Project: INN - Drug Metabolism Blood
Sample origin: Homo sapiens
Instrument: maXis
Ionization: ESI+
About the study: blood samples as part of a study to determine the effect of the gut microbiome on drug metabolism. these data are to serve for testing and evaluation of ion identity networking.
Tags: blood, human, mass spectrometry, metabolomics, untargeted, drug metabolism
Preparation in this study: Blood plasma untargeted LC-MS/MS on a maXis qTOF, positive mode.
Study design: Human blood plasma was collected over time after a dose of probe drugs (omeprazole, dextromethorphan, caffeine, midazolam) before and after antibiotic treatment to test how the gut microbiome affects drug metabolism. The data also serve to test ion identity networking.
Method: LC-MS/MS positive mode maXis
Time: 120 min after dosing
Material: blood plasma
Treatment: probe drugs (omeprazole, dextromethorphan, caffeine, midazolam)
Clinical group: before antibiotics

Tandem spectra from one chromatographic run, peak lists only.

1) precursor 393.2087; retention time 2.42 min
strong (>30%): 393.2103
medium (5-30%): 140.9120 324.9579 337.0584 348.0117 363.0663
weak (<5%): 166.9852 194.8585 238.9176 268.9513 324.9907 362.8965

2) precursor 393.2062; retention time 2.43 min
strong (>30%): 393.2113
medium (5-30%): 265.9586 270.9524 286.8746 288.9576 291.9618 306.9788 312.0299 316.9398 324.0128 331.2103 347.1880 348.8758 351.1780 357.0288 360.0257 382.9538
weak (<5%): 283.2806

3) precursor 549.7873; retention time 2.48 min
strong (>30%): 549.7877
medium (5-30%): 82.0699 86.0948 110.0708 130.0662 159.0908 279.0851 279.1639 296.1208 296.1516 300.1102 314.9992 361.9072 373.0111 384.9453 431.9767 440.9124 474.0009 474.8638 499.3334 500.0313 548.0555

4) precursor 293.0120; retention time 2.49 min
strong (>30%): 293.0091
medium (5-30%): 120.0799 143.0958 160.0576 166.9612 239.1441 245.7240 270.2147
weak (<5%): 250.1557

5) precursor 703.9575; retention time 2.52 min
strong (>30%): 644.0176 645.0193
medium (5-30%): 84.0387 138.0531 167.0304 168.0300 168.0816 214.0664 262.9134 270.1336 274.0895 296.1379 300.1656 382.9817 436.1188 544.8939 549.3481 554.8441 600.4528 601.7192 643.9297 644.9453

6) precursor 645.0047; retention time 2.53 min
strong (>30%): 160.1152 314.9925 329.1071 361.1684 400.8805 402.0419 435.0799 460.9018 464.9113 475.1319 488.8646 504.7701 527.9194 544.0798 641.5095 643.2961

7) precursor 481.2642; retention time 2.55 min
strong (>30%): 481.2642
medium (5-30%): 108.0816 184.9066 304.1266 310.9641 325.8326 359.0096 378.9033 389.9190 478.3170
weak (<5%): 311.3282 319.0123 392.9844 395.0143 413.2307 478.9539

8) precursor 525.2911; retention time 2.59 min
strong (>30%): 525.2854
medium (5-30%): 321.2023 424.9406 432.8718 436.8319 445.9329 496.9373
weak (<5%): 268.8588 408.8688 504.8200

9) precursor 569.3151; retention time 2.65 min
strong (>30%): 569.3130
medium (5-30%): 136.0741 200.9528 286.1303 311.8729 337.1077 382.3959 394.9591 406.8357 407.9819 412.8193 422.9451 425.9038 448.0184 448.8459 485.8049 491.0314 506.0343 508.8119 510.9172 545.0941 566.2289

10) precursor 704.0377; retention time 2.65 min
strong (>30%): 644.0111
medium (5-30%): 500.8602 598.1707 643.9503 645.0142
weak (<5%): 500.0849 567.9913 655.8660

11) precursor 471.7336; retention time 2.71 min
strong (>30%): 86.0950 152.0826 158.9578 228.9342 268.8517 280.8287 308.1245 325.1450 341.1470 353.0240 357.1362 385.8809 395.9434 422.0038

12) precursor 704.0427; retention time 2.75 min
strong (>30%): 644.0112
medium (5-30%): 645.0128 646.0268 701.3922 702.4091
weak (<5%): 342.1126 598.1519 679.9836

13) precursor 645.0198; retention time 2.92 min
strong (>30%): 198.0115 202.9670 256.9474 342.7798 371.9360 379.8322 384.7193 391.9967 394.8347 452.9978 456.9776 473.5728 514.9174 526.3123 526.5308 541.8459 544.9985 560.8646 583.8397 599.9084 642.9295 645.0165

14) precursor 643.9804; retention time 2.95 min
strong (>30%): 158.9617 239.1208 255.2165 307.0795 332.8046 342.8873 346.9068 354.8236 370.8603 405.1948 432.9854 436.8866 440.8500 458.9351 489.0392 501.7621 523.0453 568.8716 587.2325 588.2695 617.2537 640.9935

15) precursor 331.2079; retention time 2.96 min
strong (>30%): 301.1168 331.2062
medium (5-30%): 82.9449 95.0846 115.0425 116.0680 185.0978 216.1017 226.0754 239.1096 255.0901 272.1371 283.1041 285.0700 310.8832 329.1822

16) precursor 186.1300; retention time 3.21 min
strong (>30%): 163.1125
medium (5-30%): 75.0258 76.0244 79.0210 93.0372 107.0488 109.0641 125.0098 127.0931 139.0752 140.0733 144.9917 145.1053 164.1129 167.1387 181.0056 181.1156 181.1331 186.1296

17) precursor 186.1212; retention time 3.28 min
strong (>30%): 145.0984 163.1122 181.1205
medium (5-30%): 75.0248 76.0284 105.9314 127.0917 132.9617 135.0828 145.0228 145.9373 161.1001 164.1151
weak (<5%): 182.1203

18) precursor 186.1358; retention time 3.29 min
strong (>30%): 145.1031 163.1142 181.1251
medium (5-30%): 79.0211 84.9591 93.0350 101.0374 117.0501 121.0661 127.0914 142.9727 163.0817 163.9370 164.1124 181.0083
weak (<5%): 116.9958

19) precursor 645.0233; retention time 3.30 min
strong (>30%): 197.0778 210.8445 222.8787 346.8075 376.9335 380.8536 381.9403 382.1782 384.9577 391.0161 413.1461 421.7677 461.8343 467.9070 471.7177 494.8287 496.1309 537.6566 562.9330 638.9684 641.5048 642.3132

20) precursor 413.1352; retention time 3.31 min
strong (>30%): 142.9394
medium (5-30%): 144.9336 160.9477 394.9808 413.1386
weak (<5%): 271.2167 337.9998 355.7644 368.8629

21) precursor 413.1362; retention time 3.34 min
strong (>30%): 142.9371
medium (5-30%): 271.1998
weak (<5%): 143.9460 160.9424 209.1229 215.1740 238.1296 248.9117 352.1739 388.2809

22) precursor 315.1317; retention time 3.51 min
strong (>30%): 315.1295
medium (5-30%): 80.9455 172.1169 198.0525 201.0568 214.9149 215.1109 227.1162 231.9777 252.0944 257.1683 257.9898 272.1135 285.9247 296.0722 298.0662 299.0990

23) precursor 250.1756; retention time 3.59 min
strong (>30%): 250.1761
medium (5-30%): 133.1017 174.9118 177.0821 204.0298 207.1300 219.0167

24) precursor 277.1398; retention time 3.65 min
strong (>30%): 277.1388

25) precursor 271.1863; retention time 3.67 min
strong (>30%): 271.1857
medium (5-30%): 80.9478 82.0726 83.0827 95.0842 174.9862 178.8852 188.9138 195.1346 253.1342
weak (<5%): 135.0009 215.0523

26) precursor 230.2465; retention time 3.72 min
strong (>30%): 230.2441
medium (5-30%): 86.9730 137.9593 158.1600 212.2359 213.1283

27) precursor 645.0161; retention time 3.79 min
strong (>30%): 117.0564 209.1185 317.9176 412.8468 414.8951 431.2090 456.7435 458.1308 462.1812 463.1447 466.9795 534.1467 541.2933 542.1432 543.0039 545.2307 548.0299 559.0239 573.2421 575.1636 598.1824 645.0152

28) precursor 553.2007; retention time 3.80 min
strong (>30%): 377.1675 553.2078
medium (5-30%): 97.0640 332.1661 362.8411 367.0477 371.0770 378.1788 379.1641 395.0725 398.4466 399.1719 407.9460 431.1807 441.1839 461.5507 464.2024 487.1945 488.2114 505.1658 507.1880 529.2783

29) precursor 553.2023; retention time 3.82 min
strong (>30%): 377.1674 553.2006
medium (5-30%): 118.9900 119.0054 174.9995 205.1259 212.0498 221.0038 309.1860 331.1578 343.2956 358.8679 360.9856 378.1674 404.1715 462.0460 487.1797 514.9439 518.7302 525.2016 537.0838 550.8279

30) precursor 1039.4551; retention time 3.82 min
strong (>30%): 531.2214
medium (5-30%): 355.1979 532.2243 533.2242 645.0102 851.7125
weak (<5%): 340.8253 341.1597 396.2022 489.9182 529.3241 605.8972 610.6326 647.7611 726.8530 803.7236 838.8417 928.8774 978.0341 1039.4414

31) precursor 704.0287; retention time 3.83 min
strong (>30%): 644.0091
medium (5-30%): 248.9781 415.1109 427.0915 438.8876 454.0523 489.9213 502.1587 511.1327 514.7663 543.0911 583.9366 586.2205 614.1534 618.7719 620.9432 642.0258 643.9200 645.0132 646.0272 649.5462 665.1138

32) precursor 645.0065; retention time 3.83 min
strong (>30%): 177.1131 268.8752 370.9537 387.0735 402.8835 448.9688 469.0599 477.5693 487.1613 489.2264 519.2992 523.7625 525.7519 566.2175 576.0497 580.8911 599.8914 603.0157 608.0214 618.9122 622.9688 645.0107

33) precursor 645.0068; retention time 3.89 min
strong (>30%): 80.9472 168.0797 292.8697 340.7503 347.9428 389.0092 395.9788 408.8217 465.2949 469.3874 469.9789 471.3138 472.9662 478.2278 486.9534 508.9965 538.1965 540.7040 542.7709 571.8565 607.2883 641.0071

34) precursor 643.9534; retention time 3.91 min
strong (>30%): 123.0528 154.0126 247.8668 297.1705 331.1784 349.2436 357.1373 361.3077 480.0341 482.9088 483.7523 520.7770 527.1285 541.7522 542.8942 555.0485 569.1686 587.9913 611.5393 615.9890 623.0151 642.3130

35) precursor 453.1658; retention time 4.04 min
strong (>30%): 453.1683
medium (5-30%): 95.0098 118.0589 165.8841 186.9377 209.0715 222.9349 268.1613 300.8604 325.9975 326.9076 341.2486 353.7934 370.8767 383.9095 409.0529 415.1815
weak (<5%): 195.9066 335.7737 339.1524 350.8380

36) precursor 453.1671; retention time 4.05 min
strong (>30%): 453.1698
medium (5-30%): 137.1326 211.0635 227.1263 256.8264 292.9666 300.1514 310.8424 325.0708 345.0258 347.1766 369.1553 370.9750 393.0817 396.1739 410.7473 415.2946 419.0885 427.1431 451.2984

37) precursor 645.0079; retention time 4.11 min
strong (>30%): 86.0594 89.0570 339.7543 372.8876 425.0643 455.9476 471.1099 481.2781 524.0970 542.3867 545.1265 549.1772 563.2728 586.7822 596.8268 610.3185 611.1382 623.3620 628.9838 642.2057 645.0063

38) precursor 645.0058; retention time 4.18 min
strong (>30%): 82.9426 136.9974 162.9184 183.9604 266.8145 277.0653 286.9863 373.2163 386.9160 390.7110 417.8417 474.8304 495.2238 496.8280 506.9449 525.8705 526.8293 558.7023 559.1984 567.2731 588.8633 604.0472

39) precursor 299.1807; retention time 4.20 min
strong (>30%): 299.1825
medium (5-30%): 253.1934
weak (<5%): 163.0656 269.2051 271.1176 282.2783 290.0132

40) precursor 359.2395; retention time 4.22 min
strong (>30%): 359.2396
medium (5-30%): 80.9484 167.0225 184.9084 202.8516 271.1119 274.0927 279.0845 305.2410 318.8289 340.2290 354.7256 357.2718 357.6578

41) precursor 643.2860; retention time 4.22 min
strong (>30%): 87.0416 121.0620 151.9398 164.9187 249.0218 281.3130 282.1906 283.0131 350.8561 369.1544 432.9227 463.2193 496.8158 517.8726 521.0742 562.7877 596.8846 605.0196 643.2867
medium (5-30%): 117.0504 227.9529 395.8983

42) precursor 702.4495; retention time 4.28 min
strong (>30%): 644.0119
medium (5-30%): 175.0332 370.9309 386.9773 392.2097 463.0127 500.7276 517.1409 518.0287 555.0192 578.9144 582.9230 604.0299 609.2510 616.9838 628.9632 642.2759 644.9874 645.0251 679.0847 700.4645 700.9020

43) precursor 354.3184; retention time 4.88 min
strong (>30%): 331.3005
medium (5-30%): 75.0247 76.0261 95.0159 96.0140 113.0766 127.0914 131.0851 175.1478 177.1637 217.2042 268.9053 271.0586 289.0511 289.2553 295.2825 300.9766 313.2896 329.1744 332.3108 333.3101 352.3740

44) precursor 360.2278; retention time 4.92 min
strong (>30%): 327.1949
medium (5-30%): 119.0886 135.1139 161.0548 165.1581 175.0325 179.1037 181.1212 193.1230 207.1413 215.0766 217.1199 231.1414 234.1569 235.1789 290.0809 299.1995 304.1634 328.1917 341.2438 341.7750 358.3650

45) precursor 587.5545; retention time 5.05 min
strong (>30%): 587.5524
medium (5-30%): 80.9453 119.0815 296.8017 299.1208 384.8517 437.8137 440.8238 468.9716 489.9551 521.1235 526.7341 549.3510 551.3226 569.2842 569.4353 585.4282

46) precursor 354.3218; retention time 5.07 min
strong (>30%): 77.0028 313.2935 331.3039
medium (5-30%): 75.0316 102.0380 103.0713 109.0984 113.0747 117.0709 131.0899 135.0843 145.1045 148.0881 153.0947 201.1618 235.2024 295.2776 314.2935 318.1700 332.1696 332.3042 350.3335

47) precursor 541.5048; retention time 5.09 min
strong (>30%): 541.5018
medium (5-30%): 141.1223 232.1868 232.8375 247.2037 257.0014 271.8417 272.2110 273.1758 359.2887 374.9250 413.1829 427.4133 455.3583 466.2113 484.2729 485.1006 485.2158 521.3993 523.4883 525.3049 539.3456

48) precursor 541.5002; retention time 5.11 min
strong (>30%): 541.4979
medium (5-30%): 132.9848 183.0445 221.1189 252.1897 254.0154 257.2680 280.8415 283.2692 289.1183 289.9326 361.2092 391.1947 420.8115 462.7180 484.9094 485.1006 499.7732 503.4077 525.3939 525.4948 539.3731

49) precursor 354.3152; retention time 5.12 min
strong (>30%): 77.0042 313.2924 331.3022 332.3119 354.3167
medium (5-30%): 99.1138 117.0734 137.1339 143.1053 163.1104 228.1879 244.0777 295.2816 296.2817 309.9370 312.0382 313.2673 329.2937 335.2831 336.2997 349.3079 352.3235

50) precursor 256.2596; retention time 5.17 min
strong (>30%): 256.2615
medium (5-30%): 77.0030 80.9490 81.0687 83.0848 97.0976 99.1145 138.9031 140.8987 148.9387 168.1448 181.1563 233.8944 237.2191
weak (<5%): 111.0741

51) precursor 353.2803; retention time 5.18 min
strong (>30%): 313.2903 331.3012
medium (5-30%): 75.0293 77.0033 83.0230 99.0622 111.1110 117.0736 121.0706 125.0834 131.0895 139.1454 147.0813 153.1603 158.9719 314.2926 314.7508 332.3073 335.3027 338.3417 350.2947 351.2285

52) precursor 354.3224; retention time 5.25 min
strong (>30%): 313.2918 331.2997 332.3060 354.3181
medium (5-30%): 75.0264 77.0036 78.0037 94.0247 95.0132 101.0430 111.0618 113.0780 117.0728 121.0710 131.0869 133.0808 165.1248 223.2039 231.2089 247.2066 295.2839 349.3121

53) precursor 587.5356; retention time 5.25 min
strong (>30%): 93.0700 109.0222 203.1757 213.0952 238.1131 268.9189 299.1291 338.1538 355.1630 441.8159 458.1351 465.4260 485.0864 487.3871 512.9080 531.2969 533.3122 544.4090 569.3450 584.2657 585.3541

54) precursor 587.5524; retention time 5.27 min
strong (>30%): 587.5503
medium (5-30%): 292.0531 505.3996
weak (<5%): 125.1282 158.9624 244.8602 250.8040 256.8152 299.1419 339.1481 357.1894 421.2503 471.3114 471.3424 523.3990 524.1208 530.9900 543.3966 544.1682 545.3347 550.6728 585.4535

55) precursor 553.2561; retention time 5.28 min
strong (>30%): 550.6306 553.2570
medium (5-30%): 133.9817 268.2990 309.2101 310.8789 320.1481 353.2719 365.2898 370.7196 455.0984 483.0298 494.1786 551.3873 551.6234
weak (<5%): 163.0712 206.0130 239.1635 361.2159 409.9955 415.2325 511.3597

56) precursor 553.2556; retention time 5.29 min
strong (>30%): 550.6330 553.2543
medium (5-30%): 107.9648 189.0089 263.1010 265.7299 272.9570 285.1055 325.2408 337.2365 355.0464 361.2508 373.2190 377.7719 418.9298 501.3907 512.3328 551.2075 551.2757 551.6282
weak (<5%): 361.2315

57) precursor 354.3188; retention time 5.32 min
strong (>30%): 331.2992 354.3166
medium (5-30%): 75.0253 83.0833 84.0875 90.0386 95.0133 97.1001 99.0601 101.0380 107.0510 113.0770 117.0703 129.0775 131.0880 141.1125 155.1246 213.2081 313.2877 314.2962 331.2300 332.3019

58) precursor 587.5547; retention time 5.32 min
strong (>30%): 587.5544
medium (5-30%): 82.9453 196.0443 236.9933 291.1662 292.0610 296.8353 299.1392 330.0152 337.2363 393.8533 405.3467 463.2662 517.1119 543.6504
weak (<5%): 280.9989 365.1457 436.6650 452.8765 469.1804 551.3876 584.5664

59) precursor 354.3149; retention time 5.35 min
strong (>30%): 313.2877 331.3022
medium (5-30%): 75.0238 77.0027 99.0629 101.0417 117.0694 131.0889 139.1391 147.0804 149.0797 149.0971 155.1288 160.1223 295.2821 303.2697 314.2905 315.2928 332.3024 333.2954 350.3106 350.3355

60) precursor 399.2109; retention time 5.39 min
strong (>30%): 399.2092
medium (5-30%): 156.1367 164.9235 179.1204 200.8460 213.0568 267.1309 310.2079 339.2589 359.7882 360.0016 379.3120 384.3335
weak (<5%): 140.8854 327.3766 379.8282
